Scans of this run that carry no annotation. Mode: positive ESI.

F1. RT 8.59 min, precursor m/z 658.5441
STRONG, over 20%: 401.2456; 402.2492; 654.9720; 655.4803. MEDIUM, 5 to 20%: 117.0977; 118.0927; 272.2071; 315.1776; 345.2179; 365.1403; 371.2570; 377.2220; 399.2340; 402.2876; 411.3875; 429.2992; 485.3613; 487.3404; 495.2800; 507.2806; 551.3462; 560.3584; 589.4682; 607.4150; 617.4410; 632.4726; 655.5204; 656.4851.

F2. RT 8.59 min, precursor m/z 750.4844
STRONG, over 20%: 709.4099; 710.4122; 711.4116; 712.4109. MEDIUM, 5 to 20%: 147.1216; 226.9635; 299.0438; 387.2269; 388.2150; 471.1722; 487.2023; 637.3180; 653.3416; 670.0090; 685.4610; 693.3740; 694.3818; 695.3763; 713.4086; 747.5684; 748.5460. WEAK, up to 5%: 263.1691; 335.0795; 383.2594; 605.8774; 647.5062; 669.4962; 678.5007.

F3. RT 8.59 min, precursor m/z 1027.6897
STRONG, over 20%: 365.1516; 366.1558. MEDIUM, 5 to 20%: 226.9593; 685.4635; 686.4690; 1025.7328. WEAK, up to 5%: 158.9718; 243.1094; 243.9517; 256.1294; 265.9744; 288.6863; 319.0570; 359.8723; 362.2149; 364.1249; 366.2200; 367.1607; 370.4282; 430.9319; 547.3810; 571.3422; 589.2335; 687.4666; 745.4995; 855.6476; 1025.4950; 1026.0299.

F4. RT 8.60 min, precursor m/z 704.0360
STRONG, over 20%: 226.9624; 669.4922; 669.9943; 701.5222; 702.5312. MEDIUM, 5 to 20%: 158.9743; 265.9684; 361.2510; 362.9435; 417.2437; 421.2539; 430.9340; 607.4167; 663.4799; 670.5009; 670.9902; 671.0230; 700.5125. WEAK, up to 5%: 241.9494; 294.9504; 445.2732; 487.3611; 671.5006; 680.4341; 686.4933; 700.6147; 702.1947; 704.0376.

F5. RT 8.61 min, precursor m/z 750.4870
STRONG, over 20%: 709.3848; 710.3893; 711.3781. MEDIUM, 5 to 20%: 147.1194; 271.0793; 301.0198; 315.0584; 317.0545; 331.1503; 463.2535; 471.1464; 473.1734; 487.1795; 489.1540; 631.4233; 637.3024; 639.2873; 653.3178; 677.3095; 685.4380; 686.4399; 687.4760; 693.3486; 694.3555; 695.3382; 696.3522; 712.3849; 748.5419.

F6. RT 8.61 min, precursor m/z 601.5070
STRONG, over 20%: 317.1718. MEDIUM, 5 to 20%: 145.1080; 154.0909; 158.9735; 161.0977; 179.0953; 185.0031; 196.1083; 208.0531; 249.7536; 297.1564; 303.2097; 315.1594; 316.9138; 318.1740; 319.1885; 320.1948; 323.2178; 343.1832; 348.2226; 365.1409; 413.3130; 417.3372; 566.9467; 577.0146; 598.4354; 599.4407; 601.5089.

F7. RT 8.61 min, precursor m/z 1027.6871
STRONG, over 20%: 365.1375; 366.1414. MEDIUM, 5 to 20%: 226.9549; 367.1441; 685.4395; 686.4402. WEAK, up to 5%: 137.1214; 172.1256; 265.9583; 340.1655; 362.2503; 363.1678; 367.2145; 368.2103; 430.9128; 658.4656; 1024.7268; 1025.7532.

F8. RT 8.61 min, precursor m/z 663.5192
STRONG, over 20%: 327.0779; 383.1399; 439.2083; 495.2709; 496.2778; 551.3363; 607.3942. MEDIUM, 5 to 20%: 158.9620; 226.9520; 258.9919; 275.7087; 295.2228; 322.7103; 363.1745; 377.2223; 403.2591; 404.2350; 407.1949; 440.2093; 486.3599; 495.3447; 552.3274; 593.4908; 609.4231; 610.2382; 641.4623; 660.5411; 661.4599.

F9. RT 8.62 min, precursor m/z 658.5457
STRONG, over 20%: 401.2307; 402.2365; 551.3299; 655.4556. MEDIUM, 5 to 20%: 115.1101; 117.0963; 173.1580; 185.1357; 214.1518; 243.1783; 244.1817; 317.9200; 375.1790; 401.4053; 411.3642; 412.3695; 439.2132; 495.2736; 495.3084; 607.3842; 632.4288; 634.1221; 654.9377; 655.9395; 656.4518; 656.5019; 656.5607; 656.9815.

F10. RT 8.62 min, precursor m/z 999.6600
STRONG, over 20%: 337.1061; 338.1149; 685.4380. MEDIUM, 5 to 20%: 146.8636; 158.9679; 265.9658; 282.1749; 318.8887; 333.2023; 335.1812; 335.2171; 338.2126; 339.2089; 341.2726; 427.2630; 429.2588; 433.2744; 675.4758; 685.5195; 686.4429; 745.4496; 753.5121; 919.6171; 923.5186; 931.1850; 997.6817; 997.6979; 997.7212.

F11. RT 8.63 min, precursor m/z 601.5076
STRONG, over 20%: 317.1723; 318.1738. MEDIUM, 5 to 20%: 106.0777; 157.0995; 171.1901; 304.7418; 316.9595; 319.1802; 325.1688; 343.1941; 347.2307; 564.4631; 568.3912; 598.9576; 599.4359. WEAK, up to 5%: 91.9640; 135.9062; 138.0987; 204.9354; 228.1885; 263.1524; 265.9595; 320.1944; 321.1729; 343.2271; 366.1475; 533.3586; 547.4575.

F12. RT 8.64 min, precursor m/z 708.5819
STRONG, over 20%: 327.0848; 365.1427; 383.1421; 384.1464; 429.2603; 439.2074; 440.2069; 495.2674; 551.3248; 552.3336; 607.4020; 608.3987; 663.4418; 670.4669; 705.5134; 706.4885. MEDIUM, 5 to 20%: 82.1077; 251.0561; 341.2075; 366.1396; 377.3928; 496.2628; 570.3841; 609.4028; 643.4587; 664.4503; 667.7949; 706.5372.

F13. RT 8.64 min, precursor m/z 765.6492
STRONG, over 20%: 141.0187; 158.9645; 200.1217; 219.0657; 226.9538; 248.1407; 367.2045; 396.7016; 405.3268; 482.3014; 482.3177; 485.2851; 513.7578; 514.3529; 563.4006; 580.3674; 587.3827; 590.9303; 657.1592; 664.4742; 689.9593; 704.8047; 761.5665; 762.5471; 763.0493; 763.5950; 763.6931; 764.0391.

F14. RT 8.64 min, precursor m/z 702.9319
STRONG, over 20%: 158.9671; 226.9519; 261.1457; 289.1100; 365.1359; 417.2265; 418.2415; 419.2428; 669.4680; 669.9675; 670.4694; 670.9795; 699.4648; 700.4507; 700.4989. MEDIUM, 5 to 20%: 147.1359; 230.1904; 318.1750; 321.1722; 361.1949; 361.2392; 416.2149; 430.9029; 552.8727; 554.9412; 631.4084; 633.4598; 680.1485.

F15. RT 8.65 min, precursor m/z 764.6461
STRONG, over 20%: 130.0063; 203.0565; 205.0456; 233.0761; 252.7309; 294.1358; 305.8420; 309.1862; 342.1398; 365.1346; 429.0755; 482.3080; 485.2885; 487.3574; 505.3663; 510.3270; 584.4846; 603.5126; 699.4748; 710.9603; 716.8473; 728.5223; 745.2180; 750.9887; 760.5594; 761.5235; 762.5196; 763.0178.

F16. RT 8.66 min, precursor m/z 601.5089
STRONG, over 20%: 317.1728; 318.1722. MEDIUM, 5 to 20%: 317.0645; 319.1800; 347.2175; 599.4305. WEAK, up to 5%: 65.9848; 125.0932; 165.0557; 167.9552; 175.1459; 182.2349; 223.1037; 245.1510; 246.0080; 256.1949; 281.1123; 305.1680; 307.2102; 315.1558; 343.2847; 345.2009; 346.1994; 382.2044; 544.5931; 545.4147; 598.4386; 599.8949.

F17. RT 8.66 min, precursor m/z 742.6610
STRONG, over 20%: 250.2533; 262.2539; 263.2534; 280.2637. MEDIUM, 5 to 20%: 163.1579; 176.2028; 226.9542; 233.2425; 251.2575; 265.9651; 265.9913; 266.9619; 345.2024; 375.2234; 416.2918; 433.2141; 485.2845; 486.2961; 488.3274; 489.2981; 514.5088; 542.2938; 544.5052; 562.5234; 675.4296; 697.4882; 712.9448; 740.0231.

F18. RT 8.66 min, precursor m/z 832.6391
STRONG, over 20%: 764.5641; 766.5775. MEDIUM, 5 to 20%: 120.9901; 158.9595; 175.0801; 191.0390; 221.1210; 226.9486; 265.9549; 266.1308; 317.1779; 319.1784; 346.1756; 418.3310; 485.3362; 487.3799; 631.4163; 632.4107; 689.4647; 765.5692; 767.5626; 791.8671; 810.6503; 829.0212; 829.5826; 830.6018; 830.7595; 831.1072.

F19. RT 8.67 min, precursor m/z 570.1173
STRONG, over 20%: 129.9952; 158.9663; 203.1848; 203.8969; 226.9556; 233.8576; 239.1573; 242.1217; 252.8954; 257.2335; 291.1559; 291.3358; 301.1765; 311.2175; 318.1560; 327.1895; 341.2356; 362.9189; 365.1411; 367.2427; 372.2710; 387.4081; 415.2416; 439.7560; 505.2054; 555.4030; 566.6931; 568.4344.

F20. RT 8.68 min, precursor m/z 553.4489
STRONG, over 20%: 313.1812. MEDIUM, 5 to 20%: 78.9526; 129.9821; 139.1192; 142.9363; 148.1287; 157.0817; 158.9659; 159.0768; 197.9751; 260.1369; 263.1648; 263.2036; 283.0599; 297.0869; 305.1648; 312.1680; 312.2222; 313.2281; 314.1837; 315.1756; 508.4296; 550.6251; 551.4196; 551.4614. WEAK, up to 5%: 170.9765; 299.1642; 353.3239.

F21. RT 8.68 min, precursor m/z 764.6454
STRONG, over 20%: 79.1153; 133.1016; 173.0786; 180.8608; 219.0741; 235.1431; 236.1382; 250.1521; 264.1302; 265.9577; 275.1369; 322.7129; 359.1610; 400.7709; 447.2655; 482.3628; 485.2847; 485.3573; 526.4501; 581.8571; 584.4213; 609.3280; 631.4260; 648.4598; 761.5267; 762.0685; 762.1756; 762.5657.

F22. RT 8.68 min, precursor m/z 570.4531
STRONG, over 20%: 125.0996; 158.9740; 193.2002; 215.1828; 226.9528; 227.9495; 249.1153; 255.0349; 267.1541; 284.2153; 289.1444; 290.1462; 291.1870; 325.2148; 333.2173; 340.3185; 366.1620; 408.2337; 457.4326; 487.3193; 505.3867; 508.2233; 566.8986; 567.4805; 568.3284; 568.4489.

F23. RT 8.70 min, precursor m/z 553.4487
STRONG, over 20%: 313.2057. MEDIUM, 5 to 20%: 107.0977; 142.9436; 144.0012; 157.1110; 158.1246; 226.9722; 227.2149; 241.1758; 244.9551; 252.8959; 261.2557; 263.2160; 273.1590; 298.3701; 301.1988; 310.7540; 314.2007; 315.2174; 333.2314; 337.1818; 370.2344; 390.1474; 411.3878; 550.6663; 551.3954; 551.4534; 551.6869.

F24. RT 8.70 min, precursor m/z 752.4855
STRONG, over 20%: 693.4035; 695.4004; 709.4338; 710.4411; 711.4329; 712.4436. MEDIUM, 5 to 20%: 226.9748; 315.0793; 317.0769; 331.1744; 332.1653; 387.2398; 447.1785; 471.1888; 487.2263; 489.2192; 631.4518; 645.4967; 653.3690; 654.3687; 655.3703; 678.3566; 685.4890; 694.4128; 713.4344; 749.6114; 749.6583; 750.5004.

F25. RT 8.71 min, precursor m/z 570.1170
STRONG, over 20%: 138.0667; 147.0068; 158.9795; 175.1305; 226.9673; 227.0231; 227.9715; 243.1750; 261.1657; 265.9794; 266.1253; 267.9907; 279.0306; 287.1827; 288.1796; 317.2030; 340.8286; 386.9097; 411.4126; 431.9616; 479.4597; 499.4255; 501.4297; 554.7055; 566.4479; 566.9355; 567.4269; 568.4271.

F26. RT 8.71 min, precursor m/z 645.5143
STRONG, over 20%: 233.0939; 333.1926; 389.2602; 643.4820; 643.5533; 645.5074. MEDIUM, 5 to 20%: 119.0930; 163.8978; 164.9316; 197.9870; 236.1132; 305.1496; 361.2299; 361.2593; 361.2900; 371.2644; 387.2432; 387.2814; 393.2646; 515.6633; 602.9503; 612.4655; 615.4811; 624.8115; 628.7241; 642.4727; 642.5091; 642.8037.

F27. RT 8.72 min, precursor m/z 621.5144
STRONG, over 20%: 130.0043; 209.1025; 211.1218; 433.3859; 434.3987; 618.5101; 619.5295. MEDIUM, 5 to 20%: 108.8675; 114.8892; 126.0866; 128.8279; 145.1222; 173.1548; 207.2411; 210.1398; 252.1399; 263.2022; 287.1038; 335.2269; 345.2129; 364.2571; 378.1339; 379.3569; 398.2521; 408.8222; 474.1801; 489.4357; 619.8004.

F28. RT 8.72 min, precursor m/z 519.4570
STRONG, over 20%: 263.1950; 264.1967. MEDIUM, 5 to 20%: 50.0368; 97.0732; 105.0932; 145.0719; 159.1389; 162.1408; 199.7943; 205.8093; 216.9485; 217.1294; 222.7958; 263.2390; 265.1914; 265.8200; 335.3378; 343.2279; 360.2941; 478.4247; 517.4977; 517.5498. WEAK, up to 5%: 254.2283; 330.0385; 403.2163; 462.3804; 474.6696; 499.1315.

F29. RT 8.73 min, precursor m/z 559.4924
STRONG, over 20%: 261.1802; 275.1973. MEDIUM, 5 to 20%: 107.0965; 130.0270; 152.1332; 153.0766; 170.0469; 173.1705; 223.1165; 237.0144; 247.1722; 260.7347; 263.1938; 273.1850; 274.8078; 276.1944; 277.2081; 289.2102; 301.2049; 303.2203; 303.2528; 308.1554; 359.0194; 371.2896; 411.4171; 411.4884; 455.2115; 455.3558.

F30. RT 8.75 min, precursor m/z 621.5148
STRONG, over 20%: 101.0696; 142.9489; 151.0051; 153.1017; 158.9712; 159.1167; 167.1114; 173.1126; 195.1154; 211.1036; 213.1700; 257.7626; 302.1223; 310.9235; 315.2020; 337.2265; 362.2393; 362.2736; 377.2875; 389.2917; 411.3701; 433.3676; 494.8638; 497.3841; 537.3525; 553.4041; 618.4865; 619.4863.

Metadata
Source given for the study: LapTop
Mass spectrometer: maXis
Study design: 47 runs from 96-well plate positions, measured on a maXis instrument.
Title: LapTop v2
